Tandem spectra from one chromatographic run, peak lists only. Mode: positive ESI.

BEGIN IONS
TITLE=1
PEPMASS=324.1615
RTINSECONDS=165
309.166 7
274.134 5
273.139 12
272.135 100
271.148 12
255.101 8
244.140 8
230.112 5
226.129 7
213.125 9
213.088 18
200.150 14
199.068 7
195.073 8
183.151 11
183.120 7
182.038 4
181.055 5
157.106 9
120.078 11
112.087 12
110.070 5
END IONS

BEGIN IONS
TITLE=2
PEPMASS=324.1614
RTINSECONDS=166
273.135 8
272.134 100
271.151 5
255.109 6
254.123 3
245.147 3
229.156 4
213.123 4
213.085 11
210.087 4
200.150 14
199.072 4
185.096 5
184.121 4
183.123 3
178.088 3
153.101 3
141.101 5
120.076 3
112.083 6
86.097 3
84.079 3
END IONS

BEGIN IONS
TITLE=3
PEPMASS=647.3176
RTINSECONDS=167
647.314 66
584.326 33
583.317 100
566.285 19
560.174 7
511.293 8
453.213 8
436.208 6
390.201 6
272.138 14
257.141 7
255.112 7
244.154 11
229.147 19
217.109 7
204.087 9
195.074 7
191.079 8
188.103 6
136.071 8
133.061 6
86.061 9
END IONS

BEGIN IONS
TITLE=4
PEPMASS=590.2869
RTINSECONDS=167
590.293 3
472.250 3
431.214 4
425.717 5
379.212 3
371.153 5
361.193 4
333.147 17
332.144 100
314.134 6
252.148 5
251.151 24
235.093 14
223.157 24
217.077 3
203.100 3
187.112 4
186.097 3
185.092 13
157.095 4
116.071 6
110.072 13
END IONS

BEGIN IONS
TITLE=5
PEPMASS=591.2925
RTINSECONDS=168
591.296 35
582.292 3
501.233 3
475.252 3
472.237 3
431.214 4
425.226 3
424.714 6
379.206 5
361.197 5
334.148 3
333.146 19
332.145 100
314.135 6
251.152 19
236.092 4
235.092 12
224.156 3
223.154 21
185.093 18
157.096 5
110.070 9
END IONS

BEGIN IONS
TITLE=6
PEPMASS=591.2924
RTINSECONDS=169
591.299 26
582.287 5
507.315 5
431.229 3
425.723 4
379.208 5
362.191 4
361.197 3
344.148 3
334.145 3
333.146 14
332.146 100
314.135 5
251.148 18
235.090 13
223.154 18
201.126 4
187.109 4
185.093 26
157.095 10
148.058 7
110.071 12
END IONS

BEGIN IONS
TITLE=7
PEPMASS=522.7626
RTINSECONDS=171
522.761 13
484.209 8
472.234 15
444.242 6
333.147 22
332.142 100
318.129 7
314.133 13
257.159 5
243.148 5
242.149 20
240.136 9
235.092 24
225.122 9
185.089 21
171.074 5
157.095 7
148.059 16
131.119 9
129.099 6
102.055 5
86.096 7
END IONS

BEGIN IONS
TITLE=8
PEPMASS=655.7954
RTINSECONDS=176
604.203 4
560.236 4
447.154 9
332.125 11
275.092 5
263.138 5
261.085 5
256.095 7
230.151 13
229.152 100
226.114 5
219.097 14
215.137 5
203.082 15
195.071 5
176.088 7
175.088 23
155.077 7
148.058 7
127.088 12
104.051 6
101.069 5
END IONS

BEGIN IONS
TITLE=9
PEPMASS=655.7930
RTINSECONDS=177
655.793 8
654.250 6
604.278 4
485.222 5
447.152 6
414.196 4
413.247 4
376.187 5
357.175 8
332.127 6
276.112 4
263.133 5
261.094 6
230.157 17
229.151 100
219.093 8
203.086 10
183.148 4
175.089 15
155.082 5
117.058 4
102.053 6
END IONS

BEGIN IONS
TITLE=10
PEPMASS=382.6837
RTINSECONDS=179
259.072 21
245.168 15
245.128 19
244.164 100
227.111 8
217.130 25
215.136 15
213.087 9
196.060 24
195.073 26
189.083 9
185.089 9
183.149 9
178.046 14
167.081 47
147.111 17
130.085 10
130.048 9
129.102 21
127.085 8
120.081 10
110.072 19
END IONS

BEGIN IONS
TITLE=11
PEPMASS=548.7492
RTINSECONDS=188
500.236 7
484.194 9
483.177 9
466.162 8
455.180 6
369.136 27
341.142 7
269.161 6
263.140 6
261.122 7
258.106 9
245.126 9
244.128 11
244.086 9
241.078 11
230.157 15
229.153 100
217.078 6
213.084 9
183.151 14
167.080 6
166.052 7
END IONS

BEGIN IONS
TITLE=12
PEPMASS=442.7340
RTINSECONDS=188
434.221 7
433.716 6
382.178 7
379.243 6
355.175 7
354.168 9
279.130 17
266.121 6
264.140 13
263.136 100
251.148 9
244.122 11
244.092 6
227.060 9
226.079 7
203.098 6
198.089 11
183.144 6
154.094 6
129.101 9
120.080 11
110.072 12
END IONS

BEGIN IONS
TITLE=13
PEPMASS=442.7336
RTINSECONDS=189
434.225 11
379.244 11
364.178 10
279.128 10
266.119 10
264.136 37
263.137 100
251.148 15
244.137 10
242.182 11
226.080 30
221.147 12
217.136 14
198.088 14
181.060 14
176.119 16
154.096 11
136.076 13
129.100 31
120.082 20
110.071 51
86.097 16
END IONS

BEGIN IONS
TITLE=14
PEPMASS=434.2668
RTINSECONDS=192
428.299 11
412.246 12
330.198 12
325.219 9
263.135 10
244.125 100
225.171 9
224.103 9
222.115 11
217.084 10
209.133 9
201.120 9
189.090 10
187.102 12
157.091 10
147.072 16
133.083 22
130.109 11
129.100 10
116.071 13
110.070 15
86.097 13
END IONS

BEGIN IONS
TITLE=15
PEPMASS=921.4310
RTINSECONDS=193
921.435 53
754.350 10
643.378 9
592.269 32
591.274 50
574.260 18
565.262 9
564.277 10
563.284 15
494.223 22
428.219 35
412.192 12
411.185 17
363.184 9
357.172 12
333.169 10
332.167 28
331.161 100
261.107 11
244.126 9
242.122 15
185.087 14
END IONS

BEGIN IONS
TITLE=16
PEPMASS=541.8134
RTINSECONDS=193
531.315 4
530.286 4
511.284 4
379.276 3
321.176 3
268.129 3
246.130 4
245.132 18
244.128 100
227.099 7
216.133 5
216.096 3
211.145 4
201.127 3
189.083 4
183.144 5
169.132 3
147.076 24
132.099 4
110.066 3
105.067 3
84.078 4
END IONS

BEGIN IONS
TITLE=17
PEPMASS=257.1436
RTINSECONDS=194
235.123 22
234.132 6
190.135 5
178.136 9
178.095 6
177.118 5
166.094 5
166.061 8
155.032 7
149.100 5
146.099 5
140.033 5
122.098 5
121.083 6
120.081 24
119.075 5
111.078 5
110.070 100
93.068 4
91.049 5
86.092 11
81.042 5
END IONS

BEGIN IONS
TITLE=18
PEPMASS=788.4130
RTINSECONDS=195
788.416 100
785.359 4
771.369 6
675.322 5
658.278 5
657.290 5
652.626 4
551.305 4
510.338 4
444.229 5
412.135 5
342.183 6
318.133 4
308.076 4
229.150 4
217.116 5
183.154 5
173.130 8
157.109 5
156.076 5
147.071 6
115.086 5
END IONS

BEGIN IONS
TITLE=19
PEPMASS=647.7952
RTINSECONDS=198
647.788 2
591.282 2
472.236 3
440.248 10
409.280 6
388.222 1
381.288 2
360.196 4
332.105 1
310.210 7
274.099 3
261.128 2
256.092 4
244.128 38
230.156 13
229.153 100
213.158 1
197.127 3
169.136 3
145.059 2
143.115 2
102.056 1
END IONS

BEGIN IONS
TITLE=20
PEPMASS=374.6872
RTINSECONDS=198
245.168 6
245.126 13
244.164 100
233.094 17
226.154 11
218.133 6
217.133 35
215.080 4
211.143 3
186.090 4
185.090 51
168.086 4
168.060 4
167.080 63
157.096 5
147.113 15
140.071 5
130.085 9
129.100 8
122.061 5
120.080 9
104.050 5
END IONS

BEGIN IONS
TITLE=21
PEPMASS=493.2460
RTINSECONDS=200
437.234 21
340.183 9
324.152 29
316.151 8
315.164 20
296.155 9
296.121 9
264.137 16
263.136 100
227.102 18
219.132 30
217.077 11
216.095 8
201.121 21
199.070 26
195.112 8
189.085 25
171.074 19
129.102 10
126.054 8
118.085 10
102.057 11
END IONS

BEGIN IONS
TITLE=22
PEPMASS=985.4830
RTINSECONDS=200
985.484 100
978.141 7
967.443 8
948.895 7
850.416 9
771.391 6
770.419 32
769.406 58
767.346 7
741.046 8
654.322 21
653.313 21
652.416 7
559.234 7
540.237 6
523.239 7
522.217 16
498.242 6
437.251 9
341.182 6
324.151 10
203.087 6
END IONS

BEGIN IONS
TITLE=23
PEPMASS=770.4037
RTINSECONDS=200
770.399 11
654.303 7
636.291 7
585.284 11
508.244 10
473.233 16
472.238 100
455.217 10
397.216 8
375.195 7
357.174 6
356.161 7
355.168 11
299.176 7
244.130 12
243.136 12
227.119 5
226.116 52
199.123 6
189.083 8
187.069 5
186.093 6
END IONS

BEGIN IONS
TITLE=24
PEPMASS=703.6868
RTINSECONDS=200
511.258 9
508.254 12
457.268 10
437.209 11
422.181 9
372.160 18
355.123 9
337.119 9
332.174 11
314.168 11
258.107 12
245.085 9
231.090 13
230.113 12
226.079 9
213.084 11
203.139 100
201.129 9
132.077 12
129.098 11
102.053 15
86.096 29
END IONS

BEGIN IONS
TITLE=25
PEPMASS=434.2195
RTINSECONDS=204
434.218 8
382.185 6
337.147 9
289.157 9
264.141 22
263.136 100
251.153 8
226.116 18
223.157 8
221.133 8
207.146 7
183.110 9
176.117 7
166.087 8
166.056 7
136.072 6
129.101 57
120.079 18
111.091 7
111.072 7
110.070 26
89.045 5
END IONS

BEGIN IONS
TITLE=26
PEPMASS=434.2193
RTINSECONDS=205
355.159 8
266.148 6
264.139 13
263.138 100
251.153 16
244.126 7
234.125 5
227.068 6
226.119 7
223.156 5
218.134 6
217.129 8
207.167 5
207.152 6
197.165 6
178.130 9
176.118 6
166.084 7
136.071 6
129.102 55
120.077 14
110.070 50
END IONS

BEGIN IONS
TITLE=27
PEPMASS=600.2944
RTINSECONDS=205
585.271 10
569.305 10
519.292 9
471.212 13
420.223 16
390.176 17
373.150 15
358.147 10
342.193 16
245.114 12
244.128 100
243.109 60
242.144 12
231.097 17
228.131 12
226.079 21
215.136 11
215.116 11
147.072 15
136.071 10
132.078 17
120.080 19
END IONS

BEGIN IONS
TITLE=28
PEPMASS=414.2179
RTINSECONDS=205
331.234 7
331.162 14
313.146 14
294.138 7
267.151 15
263.137 10
251.118 6
245.129 6
244.127 32
235.114 6
226.115 21
217.083 13
215.135 9
157.059 8
155.115 6
136.073 10
132.098 7
130.107 13
129.101 47
120.079 100
116.067 9
84.042 6
END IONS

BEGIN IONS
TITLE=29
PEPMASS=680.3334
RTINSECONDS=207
678.330 11
630.343 8
455.280 35
434.238 9
427.293 12
386.254 9
356.214 30
345.141 13
342.242 8
329.174 13
318.173 13
268.132 8
244.132 25
243.131 39
230.114 100
217.118 12
204.085 12
201.125 12
198.077 9
189.123 23
186.121 8
110.069 11
END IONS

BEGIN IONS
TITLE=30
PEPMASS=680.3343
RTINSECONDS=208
678.333 9
629.345 12
455.287 22
441.252 10
427.293 10
356.216 29
345.135 12
342.204 9
330.173 8
329.179 16
318.167 12
274.044 8
243.132 24
231.177 8
230.113 100
229.156 8
217.117 13
215.141 8
199.102 8
189.122 41
155.082 10
102.055 8
END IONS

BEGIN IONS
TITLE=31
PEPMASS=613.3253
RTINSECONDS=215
500.194 5
490.293 5
318.165 10
312.195 7
300.119 7
277.108 6
263.137 8
218.119 5
217.116 100
215.137 8
211.140 5
199.115 9
195.083 5
187.104 5
185.164 6
183.142 6
177.097 7
173.092 10
159.092 5
157.059 5
148.057 6
144.070 5
END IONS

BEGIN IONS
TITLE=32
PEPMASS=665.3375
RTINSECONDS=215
651.328 6
472.227 4
441.249 9
440.246 100
431.242 5
427.238 4
423.224 4
423.175 4
377.212 4
343.192 5
244.132 6
229.151 39
229.117 4
227.168 4
212.102 33
203.132 4
201.127 5
184.104 8
175.020 3
167.079 5
129.101 4
86.060 3
END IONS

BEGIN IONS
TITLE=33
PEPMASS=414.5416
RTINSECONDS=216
400.195 9
264.140 13
263.137 100
251.149 9
244.126 12
235.114 15
227.063 9
223.154 9
217.080 54
215.136 13
209.053 10
199.068 15
197.126 17
181.059 32
157.062 9
139.048 9
136.038 18
129.101 17
120.079 16
110.071 31
102.055 13
86.094 13
END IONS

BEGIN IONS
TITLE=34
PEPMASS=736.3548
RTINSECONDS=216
736.359 63
734.334 6
641.372 13
621.813 10
601.270 6
562.255 6
527.280 5
475.164 14
413.189 6
401.183 6
400.202 14
382.176 5
356.224 6
341.178 5
264.141 37
263.136 100
244.126 6
231.094 8
230.122 5
212.140 5
205.113 7
203.100 10
END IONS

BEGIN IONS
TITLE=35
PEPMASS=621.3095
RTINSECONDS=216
621.314 34
577.306 8
400.200 10
379.233 9
372.186 12
358.160 7
330.159 7
264.138 16
263.137 100
253.117 6
251.150 6
246.078 8
245.076 46
244.086 14
229.154 7
218.085 6
217.080 19
215.133 10
205.097 7
147.073 8
136.071 6
110.071 6
END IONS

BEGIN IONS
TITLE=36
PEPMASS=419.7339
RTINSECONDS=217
409.207 11
367.234 12
343.151 10
338.141 11
337.156 18
310.219 11
272.165 21
258.105 37
240.095 19
231.118 13
230.112 49
215.138 100
213.084 18
212.099 24
197.129 57
183.145 10
170.138 14
169.133 49
167.083 13
155.080 23
136.076 12
127.086 13
END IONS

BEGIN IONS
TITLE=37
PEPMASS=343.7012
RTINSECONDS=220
311.176 27
310.196 15
275.152 10
259.147 9
248.047 9
229.154 74
217.139 16
215.133 20
214.128 100
197.103 38
186.131 23
183.152 11
169.107 62
157.110 26
156.095 9
155.080 11
140.098 9
139.092 9
120.078 12
115.084 26
112.084 18
110.066 9
END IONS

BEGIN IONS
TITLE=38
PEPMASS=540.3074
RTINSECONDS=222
537.296 11
437.238 4
426.265 6
410.240 4
409.243 14
316.181 8
308.194 9
244.130 6
231.098 4
229.140 8
228.131 16
217.144 4
216.139 16
215.138 100
201.140 10
200.137 90
183.109 12
169.127 6
155.115 10
136.075 6
129.099 6
86.093 5
END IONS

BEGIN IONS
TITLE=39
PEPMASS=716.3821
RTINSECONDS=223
716.383 93
586.280 23
585.286 55
568.260 22
558.293 22
557.289 56
540.264 27
473.205 35
472.203 100
455.174 46
444.208 41
427.180 35
359.117 92
358.159 25
357.176 33
340.143 32
245.184 24
244.090 30
229.116 52
228.132 97
200.138 60
183.109 47
END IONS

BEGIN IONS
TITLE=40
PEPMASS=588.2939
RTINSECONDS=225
584.529 7
455.178 6
394.186 6
378.213 10
374.179 7
280.134 7
279.130 9
264.135 14
263.137 100
261.134 6
246.099 6
237.212 6
231.094 6
217.127 7
215.133 15
203.097 17
199.107 10
185.160 8
169.132 11
147.073 9
136.075 22
129.102 6
END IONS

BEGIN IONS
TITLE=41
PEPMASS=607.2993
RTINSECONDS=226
603.212 64
468.257 60
403.139 83
391.232 91
339.208 66
292.163 83
284.135 52
263.136 100
259.096 77
248.118 52
244.123 59
243.134 55
230.115 54
214.088 52
213.157 54
213.089 60
201.122 59
197.125 83
148.061 75
136.072 83
129.105 65
86.096 60
END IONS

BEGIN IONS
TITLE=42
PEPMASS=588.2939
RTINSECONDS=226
392.178 4
379.675 6
378.205 7
321.177 5
311.138 6
281.154 5
264.138 17
263.135 100
261.119 4
245.129 5
229.148 6
217.127 5
215.134 11
209.090 5
185.159 5
169.130 8
167.086 5
166.082 5
147.073 5
129.098 9
115.086 9
110.071 6
END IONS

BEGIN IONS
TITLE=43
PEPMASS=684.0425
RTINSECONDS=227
506.165 5
455.194 5
358.191 5
318.153 5
252.136 5
251.125 6
244.127 5
230.107 5
229.152 5
228.173 4
218.123 6
217.116 100
213.158 18
199.102 7
185.167 10
162.060 5
147.076 5
138.053 8
137.073 4
120.080 4
95.010 5
86.096 7
END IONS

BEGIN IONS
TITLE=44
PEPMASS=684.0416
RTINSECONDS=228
621.611 4
592.814 4
585.625 5
331.156 3
327.199 8
327.129 5
323.172 4
318.166 9
284.129 5
282.183 4
230.117 6
218.122 16
217.116 100
214.140 4
213.156 24
205.112 6
201.120 4
185.161 27
184.109 4
183.152 8
173.126 8
102.060 4
END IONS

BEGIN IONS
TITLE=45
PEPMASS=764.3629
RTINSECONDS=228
764.354 27
746.345 10
608.355 9
562.266 24
560.280 14
542.259 23
447.192 10
416.233 24
415.228 100
358.177 15
351.131 10
350.134 24
319.140 11
318.181 10
299.171 9
245.094 9
244.133 12
228.132 10
217.112 9
211.141 32
183.148 29
120.081 13
END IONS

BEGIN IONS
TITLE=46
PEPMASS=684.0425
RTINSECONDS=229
684.040 2
415.204 2
328.206 4
327.202 11
318.165 13
312.190 3
300.156 3
294.194 2
263.140 4
245.109 2
243.131 2
229.153 2
228.130 2
219.122 2
218.117 11
217.117 100
214.159 2
213.159 17
213.085 2
199.105 5
185.164 11
183.150 3
END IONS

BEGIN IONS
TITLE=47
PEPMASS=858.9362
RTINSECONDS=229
858.941 61
855.453 9
746.312 16
744.776 8
649.263 8
648.255 28
647.243 100
550.200 8
500.212 8
436.176 9
391.229 14
389.212 9
341.176 7
293.147 8
292.165 22
277.097 8
259.090 15
256.160 9
244.123 7
230.115 8
215.136 9
129.106 8
END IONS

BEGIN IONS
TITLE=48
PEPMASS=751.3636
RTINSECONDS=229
751.367 79
491.244 14
490.239 23
489.234 84
462.242 12
461.238 25
392.182 19
374.172 13
360.191 32
327.180 12
326.167 49
263.135 100
261.118 32
244.128 14
233.124 24
230.112 17
209.089 20
197.126 27
166.086 28
136.077 18
132.100 13
120.078 13
END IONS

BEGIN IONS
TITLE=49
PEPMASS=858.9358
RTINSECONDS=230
858.935 48
796.285 6
791.298 6
747.324 13
746.331 16
729.413 7
649.265 7
648.262 46
647.253 100
550.201 5
527.280 7
500.204 15
475.226 5
392.258 5
391.226 25
374.127 5
348.141 13
341.180 10
292.164 20
278.100 6
277.103 16
259.087 9
END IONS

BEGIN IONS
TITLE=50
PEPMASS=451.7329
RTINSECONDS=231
447.188 9
435.218 19
351.134 12
350.129 43
343.197 10
332.158 9
332.119 16
278.148 9
261.122 9
253.132 9
235.105 12
230.163 11
229.152 100
226.153 17
223.138 9
212.100 47
207.108 11
201.124 17
183.149 11
137.074 11
129.098 11
120.078 39
END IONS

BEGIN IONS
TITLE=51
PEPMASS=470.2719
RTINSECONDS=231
467.253 4
430.264 3
413.222 3
411.253 3
410.240 7
393.219 4
382.116 2
342.199 4
302.143 2
274.116 2
257.117 3
254.152 3
230.154 10
229.152 100
217.130 3
211.139 2
183.112 4
155.082 9
136.079 3
132.084 3
127.084 12
120.081 8
END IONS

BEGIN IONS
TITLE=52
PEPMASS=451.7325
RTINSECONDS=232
436.217 10
435.216 13
350.133 72
316.148 8
309.141 19
287.120 10
281.129 8
235.102 19
229.152 100
229.118 8
223.144 9
212.102 56
207.108 25
201.120 22
195.150 8
195.113 10
184.105 18
183.150 10
167.081 9
166.085 8
129.100 8
120.079 59
END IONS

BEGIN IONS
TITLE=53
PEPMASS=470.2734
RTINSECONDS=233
467.268 6
427.277 3
411.246 3
410.249 8
393.218 4
390.730 3
342.204 3
302.139 2
231.157 2
230.155 13
229.153 100
228.140 3
201.124 4
200.138 2
183.146 5
183.108 4
155.082 12
132.079 3
127.083 5
120.081 6
115.084 3
86.093 4
END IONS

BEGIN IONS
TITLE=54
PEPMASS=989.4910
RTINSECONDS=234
989.499 27
981.121 2
943.499 4
762.336 3
761.363 8
629.294 4
551.238 3
550.249 10
532.227 3
523.248 2
522.263 7
442.254 3
441.250 31
440.249 100
438.156 3
437.170 5
341.179 4
326.168 4
310.153 2
229.149 13
212.101 22
200.138 2
END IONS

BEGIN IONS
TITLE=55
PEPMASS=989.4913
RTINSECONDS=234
989.491 24
981.977 2
972.464 2
887.153 2
762.345 3
761.344 4
551.251 3
550.244 8
532.238 4
523.258 2
522.263 2
442.251 3
441.252 27
440.247 100
438.164 2
437.164 4
423.231 4
230.155 3
229.152 20
213.106 4
212.098 12
184.106 2
END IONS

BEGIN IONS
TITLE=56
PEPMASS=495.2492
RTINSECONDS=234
441.258 7
440.246 10
437.165 23
419.155 9
343.200 7
309.137 12
236.109 9
235.107 27
229.153 100
212.102 34
208.114 19
207.114 93
195.078 8
188.064 7
186.120 8
184.108 7
167.077 7
162.087 7
157.060 6
151.088 6
120.079 17
86.095 9
END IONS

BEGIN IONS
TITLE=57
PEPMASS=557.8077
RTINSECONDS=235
534.257 12
415.214 19
405.210 11
385.242 11
310.209 11
284.121 13
277.151 11
273.159 12
272.161 51
258.110 11
256.130 8
249.160 21
243.134 29
230.110 13
227.100 8
215.138 100
197.122 10
187.073 10
155.080 35
136.072 25
120.079 11
101.070 9
END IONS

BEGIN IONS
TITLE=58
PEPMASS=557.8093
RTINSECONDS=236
535.278 6
534.253 10
405.213 13
385.242 8
367.228 7
355.158 7
292.129 6
284.121 6
277.155 7
272.159 42
258.104 11
249.160 12
243.130 8
230.111 6
216.142 15
215.139 100
197.126 16
170.136 6
169.130 11
155.081 22
136.075 12
127.086 14
END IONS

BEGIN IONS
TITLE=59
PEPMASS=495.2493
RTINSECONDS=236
440.247 8
437.164 15
419.153 7
350.132 5
343.194 7
341.180 6
332.121 6
316.149 10
309.139 11
308.163 5
284.142 6
236.104 5
235.108 20
230.160 5
229.153 97
212.101 31
208.117 16
207.113 100
184.107 12
162.093 5
159.079 8
120.078 12
END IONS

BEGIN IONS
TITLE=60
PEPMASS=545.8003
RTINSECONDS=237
474.241 6
460.741 10
450.268 8
391.230 7
351.200 10
326.169 19
322.166 6
246.124 7
245.124 18
231.170 13
227.100 16
218.131 20
217.133 100
204.132 12
199.104 8
197.130 10
171.110 23
169.095 8
143.116 29
129.101 8
120.079 7
118.084 8
END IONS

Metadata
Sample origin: Mus musculus
MS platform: maXis
Study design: Fecal cultures were incubated with microbially conjugated bile acids (amino acid conjugates of Gly, Ile, Leu, Phe, Tyr) at three concentrations. Blanks, extraction blanks, no-sample wells and unexposed fecal samples serve as controls.
Preparation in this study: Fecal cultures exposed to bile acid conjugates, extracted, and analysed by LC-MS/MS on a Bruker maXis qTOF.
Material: fecal culture
Method: LC-MS maXis
Treatment: Gly-conjugated bile acid
Dose: 5 uM
Study: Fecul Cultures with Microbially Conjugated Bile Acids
